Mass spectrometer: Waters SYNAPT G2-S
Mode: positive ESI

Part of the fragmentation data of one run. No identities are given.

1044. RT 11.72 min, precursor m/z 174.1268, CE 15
m/z, RA %
117.056, 57
120.989, 60
121.925, 50
125.080, 32
128.165, 65
132.065, 44
132.083, 62
134.095, 40
135.094, 40
136.087, 50
137.108, 100
137.877, 44
147.009, 69
150.942, 63
157.075, 56
160.088, 37
160.102, 37
162.099, 57
162.974, 62
165.799, 48
165.987, 52
170.155, 56

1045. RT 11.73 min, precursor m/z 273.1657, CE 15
m/z, RA %
149.078, 16
181.084, 13
184.177, 14
184.185, 10
190.154, 20
193.132, 12
199.065, 16
215.115, 12
216.088, 10
220.093, 13
222.085, 11
231.158, 12
239.781, 37
240.152, 14
249.249, 14
255.907, 14
273.166, 100

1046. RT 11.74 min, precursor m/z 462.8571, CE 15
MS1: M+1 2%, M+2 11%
m/z, RA %
106.953, 25
122.926, 100
191.912, 19
192.910, 19
219.022, 34
225.942, 19
255.095, 35
267.276, 84
295.827, 19
314.116, 48
366.198, 21
373.014, 20
385.958, 30
390.376, 18
399.770, 32
423.176, 46
448.450, 24

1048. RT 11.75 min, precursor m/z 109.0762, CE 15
m/z, RA %
109.076, 100

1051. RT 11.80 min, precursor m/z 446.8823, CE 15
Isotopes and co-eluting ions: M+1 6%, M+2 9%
m/z, RA %
122.926, 67
158.964, 32
174.939, 23
194.104, 28
242.925, 100

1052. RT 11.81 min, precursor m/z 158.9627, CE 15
m/z, RA %
117.043, 88
121.076, 100
142.063, 94

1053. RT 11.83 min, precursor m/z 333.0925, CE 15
m/z, RA %
119.085, 86
213.242, 50
253.005, 54
313.021, 100

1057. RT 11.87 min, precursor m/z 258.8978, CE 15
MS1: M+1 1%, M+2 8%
m/z, RA %
160.087, 34
164.084, 100
175.122, 52
175.869, 25
189.140, 77
208.169, 33
220.121, 38
229.017, 67
246.206, 36

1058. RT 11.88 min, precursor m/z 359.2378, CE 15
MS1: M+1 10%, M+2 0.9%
m/z, RA %
146.874, 7
162.102, 8
204.092, 5
217.094, 8
221.043, 5
232.888, 8
236.946, 11
241.180, 11
253.112, 10
259.874, 7
290.345, 9
309.034, 6
315.134, 7
359.238, 100

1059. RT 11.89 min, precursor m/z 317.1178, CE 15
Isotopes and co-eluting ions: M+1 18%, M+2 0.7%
m/z, RA %
112.051, 64
169.097, 44
172.090, 36
188.922, 53
190.110, 51
203.907, 44
210.845, 44
247.034, 33
256.129, 62
308.222, 82
317.117, 100

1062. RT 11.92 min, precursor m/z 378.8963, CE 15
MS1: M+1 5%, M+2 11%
m/z, RA %
138.139, 45
169.181, 19
200.239, 21
202.136, 35
205.773, 77
241.171, 23
252.143, 28
257.077, 29
263.785, 19
276.749, 19
291.952, 31
293.250, 36
312.840, 19
325.265, 27
343.072, 39
355.750, 35
362.180, 100

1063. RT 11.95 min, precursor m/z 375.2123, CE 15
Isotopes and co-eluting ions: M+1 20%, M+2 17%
m/z, RA %
164.921, 76
172.074, 38
174.936, 88
209.124, 55
210.080, 76
257.091, 93
289.132, 55
292.197, 100
315.679, 67
375.211, 86

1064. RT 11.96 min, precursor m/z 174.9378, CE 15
m/z, RA %
117.059, 97
118.067, 90
119.087, 80
120.083, 87
132.055, 57
135.013, 50
136.018, 80
136.086, 50
146.072, 50
147.083, 80
148.086, 57
159.092, 53
160.088, 83
160.098, 100
164.036, 59
173.168, 50

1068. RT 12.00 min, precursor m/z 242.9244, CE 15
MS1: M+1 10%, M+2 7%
m/z, RA %
106.951, 48
132.101, 49
133.099, 72
157.066, 51
157.082, 57
166.961, 43
173.109, 57
173.854, 40
187.122, 89
188.995, 77
190.802, 63
198.101, 54
202.117, 100
202.131, 40
215.157, 89
215.823, 49
219.859, 92
227.122, 54
232.186, 66
241.105, 57

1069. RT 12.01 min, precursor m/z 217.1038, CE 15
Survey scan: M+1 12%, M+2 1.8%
m/z, RA %
105.070, 65
115.058, 31
119.090, 100
120.081, 33
143.068, 42
150.075, 33
151.103, 40
152.094, 69
154.000, 42
158.082, 50
162.069, 54
163.203, 44
184.073, 50
187.123, 69
187.239, 56
188.104, 60
200.120, 52
202.112, 54
203.098, 31
203.138, 44
208.903, 31

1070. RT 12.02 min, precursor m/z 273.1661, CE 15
m/z, RA %
105.070, 53
118.066, 85
127.990, 100
159.109, 65
171.066, 56
181.085, 59
204.104, 68
230.162, 47

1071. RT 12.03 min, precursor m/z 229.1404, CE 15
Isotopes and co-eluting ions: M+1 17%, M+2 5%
m/z, RA %
132.066, 67
144.083, 35
152.109, 33
161.041, 57
162.067, 30
172.084, 100
174.127, 76
176.095, 39
190.109, 37
202.133, 37
214.140, 33
222.110, 87
229.142, 91

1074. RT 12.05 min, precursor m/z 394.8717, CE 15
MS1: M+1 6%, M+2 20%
m/z, RA %
122.919, 34
122.924, 80
159.920, 64
165.967, 59
169.216, 41
231.999, 41
285.115, 87
292.145, 38
309.129, 38
313.885, 54
355.886, 36
357.149, 100
371.128, 77
373.440, 51

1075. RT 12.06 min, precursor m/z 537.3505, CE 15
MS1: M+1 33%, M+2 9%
m/z, RA %
112.897, 39
114.049, 97
148.064, 63
185.205, 39
200.855, 76
235.203, 89
241.289, 53
328.964, 47
342.016, 100
389.098, 42
402.157, 42
405.106, 53
438.876, 92
440.052, 37
449.026, 37
457.436, 66

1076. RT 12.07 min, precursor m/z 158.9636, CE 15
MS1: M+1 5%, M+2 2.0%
m/z, RA %
100.079, 61
115.055, 100
122.119, 25
130.066, 54
141.057, 54
144.058, 42
146.069, 68
157.090, 27

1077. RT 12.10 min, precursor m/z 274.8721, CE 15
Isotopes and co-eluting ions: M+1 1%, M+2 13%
m/z, RA %
120.079, 32
140.052, 21
153.066, 50
173.053, 25
175.109, 36
177.010, 19
187.100, 33
187.125, 40
192.112, 29
197.112, 26
200.106, 39
201.043, 100
201.050, 70
204.154, 43
218.124, 26
256.088, 24

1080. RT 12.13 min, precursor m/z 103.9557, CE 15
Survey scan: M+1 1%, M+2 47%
m/z, RA %
101.215, 100

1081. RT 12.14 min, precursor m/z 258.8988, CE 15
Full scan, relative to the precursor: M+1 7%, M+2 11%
m/z, RA %
107.073, 82
120.079, 36
123.093, 50
130.064, 49
139.125, 38
142.063, 67
144.052, 49
160.111, 44
170.106, 38
194.013, 67
202.095, 48
202.139, 67
202.155, 64
204.991, 100
219.148, 38
220.177, 74
228.089, 62

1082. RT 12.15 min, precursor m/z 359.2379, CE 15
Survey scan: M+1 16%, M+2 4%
m/z, RA %
175.987, 6
176.090, 5
185.017, 5
224.836, 7
239.056, 5
239.248, 4
240.023, 6
266.176, 7
313.995, 10
317.042, 6
333.841, 4
336.227, 5
359.236, 100

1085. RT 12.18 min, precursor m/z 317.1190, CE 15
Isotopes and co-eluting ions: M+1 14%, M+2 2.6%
m/z, RA %
126.023, 31
130.968, 35
139.083, 51
140.831, 41
140.979, 35
154.837, 63
154.926, 31
165.799, 36
169.970, 37
182.163, 41
197.870, 42
205.113, 49
208.828, 35
240.724, 53
270.160, 34
280.262, 60
286.259, 34
290.190, 55
292.121, 50
293.053, 47
314.335, 43
317.118, 100

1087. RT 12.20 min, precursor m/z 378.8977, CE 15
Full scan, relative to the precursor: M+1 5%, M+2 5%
m/z, RA %
106.949, 49
184.094, 41
198.214, 41
224.743, 41
263.833, 43
298.272, 62
322.180, 49
340.844, 46
341.192, 41
347.764, 76
368.409, 100

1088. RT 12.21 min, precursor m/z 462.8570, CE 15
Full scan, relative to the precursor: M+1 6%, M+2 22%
m/z, RA %
122.927, 95
124.903, 33
124.924, 88
134.061, 48
135.004, 88
207.754, 100
223.060, 40
230.002, 33
249.022, 50
258.891, 79
271.148, 38
310.132, 57
322.003, 74
393.271, 33
401.246, 48
423.337, 50
428.041, 33
447.485, 45

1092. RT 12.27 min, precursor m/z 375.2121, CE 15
m/z, RA %
209.126, 64
222.903, 86
266.071, 68
309.387, 100

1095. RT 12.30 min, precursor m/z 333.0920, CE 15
m/z, RA %
189.098, 97
189.985, 68
217.088, 100
228.134, 79
235.122, 82
240.262, 83
240.271, 76
243.108, 53
245.130, 44
261.146, 47
262.212, 56
315.176, 53
317.113, 82

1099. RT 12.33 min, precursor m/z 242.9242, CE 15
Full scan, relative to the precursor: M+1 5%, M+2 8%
m/z, RA %
109.066, 41
120.969, 42
121.036, 54
121.075, 32
148.114, 22
160.087, 25
174.098, 43
183.978, 28
184.113, 25
201.087, 100
203.994, 32
205.036, 44
213.046, 29
214.124, 34
226.085, 23
228.073, 29
228.179, 23

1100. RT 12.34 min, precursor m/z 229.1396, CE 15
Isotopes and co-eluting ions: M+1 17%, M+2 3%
m/z, RA %
125.082, 23
136.971, 17
142.068, 37
143.059, 16
148.090, 17
158.098, 100
190.133, 37
199.119, 26
205.140, 15
229.141, 29

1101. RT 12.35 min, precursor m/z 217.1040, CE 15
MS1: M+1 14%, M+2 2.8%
m/z, RA %
103.053, 49
107.059, 66
110.079, 58
119.070, 85
122.086, 59
136.110, 71
138.042, 37
159.074, 37
174.098, 34
174.103, 90
177.098, 80
187.125, 39
198.086, 100
204.081, 63

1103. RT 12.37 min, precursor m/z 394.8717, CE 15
m/z, RA %
102.023, 49
110.064, 47
130.087, 58
146.000, 56
170.937, 100
187.080, 63
190.209, 56
224.816, 53
226.795, 61
239.930, 68
242.123, 47
249.136, 56
253.794, 71
257.846, 63
289.354, 49
293.242, 51
311.891, 51
357.144, 72
362.925, 54
368.054, 56
388.067, 90
389.996, 54

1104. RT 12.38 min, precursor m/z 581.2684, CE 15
m/z, RA %
106.952, 100
146.852, 33
158.962, 39
174.938, 63
194.944, 39
228.949, 68
247.204, 36
266.901, 58
316.294, 32
329.375, 60
332.385, 38
340.964, 61
355.142, 32
402.458, 46
442.398, 32
446.332, 36
475.032, 36
507.364, 36
532.944, 64
552.318, 44
557.285, 44
565.424, 60

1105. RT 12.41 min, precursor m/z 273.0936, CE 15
m/z, RA %
129.091, 82
150.101, 100
159.092, 52
163.093, 47
194.097, 47
199.117, 55
202.119, 50
205.100, 58
216.142, 68
217.133, 60
230.142, 50
239.087, 39
241.236, 42
243.098, 60
261.119, 87

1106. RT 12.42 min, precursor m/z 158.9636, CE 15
m/z, RA %
105.045, 100
131.060, 43
131.072, 33
144.130, 91
145.070, 80
145.087, 57
147.067, 61
147.079, 48

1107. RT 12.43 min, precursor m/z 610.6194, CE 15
m/z, RA %
147.066, 79
170.094, 31
221.081, 31
221.085, 56
238.881, 47
251.020, 31
257.961, 50
266.993, 100
267.070, 68
306.937, 54
317.026, 33
327.956, 39
355.068, 35
355.076, 86
356.068, 85
367.105, 45
398.007, 39
400.983, 85
459.179, 33
577.318, 64
583.610, 68
587.282, 39

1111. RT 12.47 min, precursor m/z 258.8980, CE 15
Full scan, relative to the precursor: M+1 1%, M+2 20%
m/z, RA %
123.045, 69
132.080, 78
172.101, 100
173.094, 72
177.098, 81
203.082, 59
214.129, 81
217.220, 69
220.161, 100
243.165, 69

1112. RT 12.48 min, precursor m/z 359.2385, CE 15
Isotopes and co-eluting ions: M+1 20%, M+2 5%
m/z, RA %
151.120, 6
191.021, 5
219.121, 7
224.028, 10
241.180, 11
242.285, 9
258.207, 13
316.128, 8
332.184, 5
359.239, 100

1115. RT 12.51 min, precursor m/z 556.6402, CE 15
m/z, RA %
131.917, 38
149.018, 46
162.860, 52
172.981, 48
209.083, 49
231.255, 100
245.180, 40
245.802, 49
291.039, 48
298.243, 66
314.096, 41
317.262, 39
328.253, 58
359.714, 47
370.667, 46
405.273, 71
413.430, 44
420.442, 65
443.535, 52
465.727, 43
504.083, 40
516.506, 56

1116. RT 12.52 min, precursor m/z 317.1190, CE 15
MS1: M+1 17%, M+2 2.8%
m/z, RA %
115.052, 31
116.976, 34
122.933, 96
130.966, 33
137.989, 27
145.007, 58
188.119, 50
200.890, 62
208.976, 44
216.794, 90
229.185, 87
232.113, 35
237.293, 54
264.159, 31
271.091, 62
289.029, 37
295.259, 58
298.162, 44
317.116, 100

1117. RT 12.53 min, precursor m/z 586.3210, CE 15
m/z, RA %
112.896, 52
199.973, 35
212.950, 47
214.026, 45
224.025, 40
271.732, 40
289.322, 33
306.679, 32
318.382, 48
377.200, 43
413.293, 40
469.945, 43
471.391, 65
517.491, 100
524.627, 45
545.418, 43
548.295, 73
553.862, 60
554.787, 62
565.294, 42
575.203, 55
581.969, 63

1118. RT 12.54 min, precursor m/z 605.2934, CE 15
m/z, RA %
150.977, 45
165.011, 48
232.811, 40
241.222, 67
314.114, 42
320.858, 52
348.770, 88
358.374, 45
361.374, 40
369.753, 52
385.040, 40
425.151, 50
463.323, 75
469.165, 90
474.251, 48
501.372, 58
522.303, 52
529.036, 100
537.150, 55
545.033, 45
567.800, 83
595.539, 58

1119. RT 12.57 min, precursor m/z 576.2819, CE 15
m/z, RA %
122.922, 14
122.926, 42
139.913, 41
202.114, 100
239.996, 29
240.964, 44
248.869, 24
269.001, 41
312.781, 32
371.163, 51
373.301, 47
435.220, 25
441.106, 69
482.363, 31
510.356, 27
521.238, 80
552.843, 34
556.961, 64
560.374, 25

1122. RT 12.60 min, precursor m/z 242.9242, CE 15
m/z, RA %
115.962, 33
124.086, 100
128.046, 34
135.102, 38
172.045, 56
172.110, 36
188.113, 29
194.968, 28
201.141, 38
202.132, 59
209.810, 38
217.151, 33
225.977, 39
226.125, 31

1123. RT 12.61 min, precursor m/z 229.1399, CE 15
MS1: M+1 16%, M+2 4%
m/z, RA %
131.060, 34
131.073, 57
148.064, 69
149.069, 48
149.084, 40
158.098, 45
160.098, 36
163.097, 71
164.119, 100
169.213, 31
190.112, 48
191.062, 45
229.136, 29
229.143, 51

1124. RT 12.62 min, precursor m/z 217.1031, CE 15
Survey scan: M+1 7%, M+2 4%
m/z, RA %
119.071, 78
121.077, 89
136.087, 57
137.011, 41
160.086, 46
161.097, 54
162.106, 38
175.110, 38
176.117, 54
187.118, 41
191.988, 100
200.104, 59
202.120, 38
207.800, 92

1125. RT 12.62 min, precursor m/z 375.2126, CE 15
m/z, RA %
106.951, 69
203.069, 77
213.110, 56
238.905, 62
273.139, 49
293.194, 41
294.185, 46
297.246, 74
325.030, 97
337.124, 44
353.967, 100

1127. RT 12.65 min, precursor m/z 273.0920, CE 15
m/z, RA %
107.139, 60
121.077, 60
131.842, 51
133.090, 49
145.148, 82
152.923, 56
177.928, 47
185.127, 46
193.077, 49
194.068, 53
194.148, 100
203.770, 61
203.930, 63
207.761, 49
217.127, 53
235.859, 74
250.231, 54
260.960, 47
266.067, 79
268.861, 86
269.876, 51
273.090, 68

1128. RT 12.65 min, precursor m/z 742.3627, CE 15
m/z, RA %
220.884, 34
264.840, 33
354.117, 31
365.746, 37
420.457, 36
427.433, 49
472.924, 34
473.088, 40
539.630, 96
575.104, 37
576.453, 40
583.663, 31
630.180, 48
642.581, 38
656.700, 31
692.392, 32
692.873, 33
692.885, 74
699.839, 100
715.216, 38
728.184, 40
742.364, 69

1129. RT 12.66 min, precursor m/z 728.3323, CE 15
m/z, RA %
133.089, 34
312.852, 33
399.172, 26
426.460, 32
468.853, 23
509.620, 25
511.058, 28
523.084, 48
603.115, 31
628.190, 31
659.356, 31
667.497, 39
682.863, 26
683.407, 42
683.418, 35
685.385, 23
691.390, 91
691.906, 41
708.024, 23
717.895, 24
728.323, 100
728.336, 92

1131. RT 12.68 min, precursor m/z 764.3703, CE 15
m/z, RA %
106.951, 8
109.138, 11
114.896, 10
122.926, 28
130.099, 7
258.899, 12
259.914, 11
285.055, 10
317.822, 19
378.768, 7
404.261, 10
519.553, 7
534.759, 7
628.327, 14
632.742, 13
665.627, 11
720.521, 7
727.944, 9
731.074, 19
733.348, 14
746.446, 14
764.378, 100

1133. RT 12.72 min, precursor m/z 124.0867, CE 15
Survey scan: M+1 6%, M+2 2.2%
m/z, RA %
124.087, 100

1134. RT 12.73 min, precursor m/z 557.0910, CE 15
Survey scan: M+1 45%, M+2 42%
m/z, RA %
224.030, 7
255.063, 5
285.823, 3
356.937, 7
379.279, 3
419.226, 7
493.776, 3
557.088, 100

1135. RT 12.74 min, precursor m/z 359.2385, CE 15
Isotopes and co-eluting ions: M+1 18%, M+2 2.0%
m/z, RA %
121.911, 5
176.123, 5
181.098, 5
232.813, 10
264.059, 6
271.151, 4
324.944, 5
327.960, 9
359.237, 100

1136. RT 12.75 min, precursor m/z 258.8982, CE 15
m/z, RA %
119.063, 62
130.061, 41
146.092, 53
161.071, 72
173.148, 69
175.097, 62
177.112, 87
214.140, 77
217.132, 100
218.117, 59
227.074, 64
229.121, 69
231.202, 72
246.099, 49

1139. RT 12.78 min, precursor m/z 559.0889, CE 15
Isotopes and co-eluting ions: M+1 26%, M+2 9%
m/z, RA %
119.159, 44
139.920, 51
141.103, 42
166.873, 77
238.046, 71
241.990, 42
302.165, 49
339.418, 84
339.974, 56
372.036, 54
403.449, 58
419.732, 48
421.472, 42
429.939, 100
444.724, 43
459.462, 44
480.339, 52
484.914, 47
517.733, 49
520.272, 67
535.237, 46
559.092, 44

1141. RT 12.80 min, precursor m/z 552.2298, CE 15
m/z, RA %
105.072, 63
112.896, 34
182.057, 37
249.029, 46
258.010, 49
264.838, 36
271.988, 30
305.937, 39
330.762, 43
388.787, 34
398.779, 34
402.059, 43
440.849, 97
454.386, 100
481.758, 39
493.277, 34
507.304, 42
510.220, 63
516.280, 58
533.328, 42
534.123, 33
550.611, 36

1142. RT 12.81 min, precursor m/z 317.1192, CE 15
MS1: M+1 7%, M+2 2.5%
m/z, RA %
112.896, 10
119.983, 12
137.947, 8
157.077, 9
162.977, 12
216.152, 10
216.183, 15
234.081, 9
235.212, 8
256.169, 10
272.121, 10
275.241, 19
301.189, 8
305.170, 17
306.161, 17
317.117, 100

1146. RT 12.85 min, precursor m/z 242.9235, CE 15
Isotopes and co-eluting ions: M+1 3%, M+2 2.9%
m/z, RA %
110.061, 34
120.080, 49
124.086, 31
132.892, 39
139.043, 100
145.084, 35
159.092, 57
159.103, 31
168.966, 59
176.116, 53
179.057, 49
184.085, 53
203.118, 82
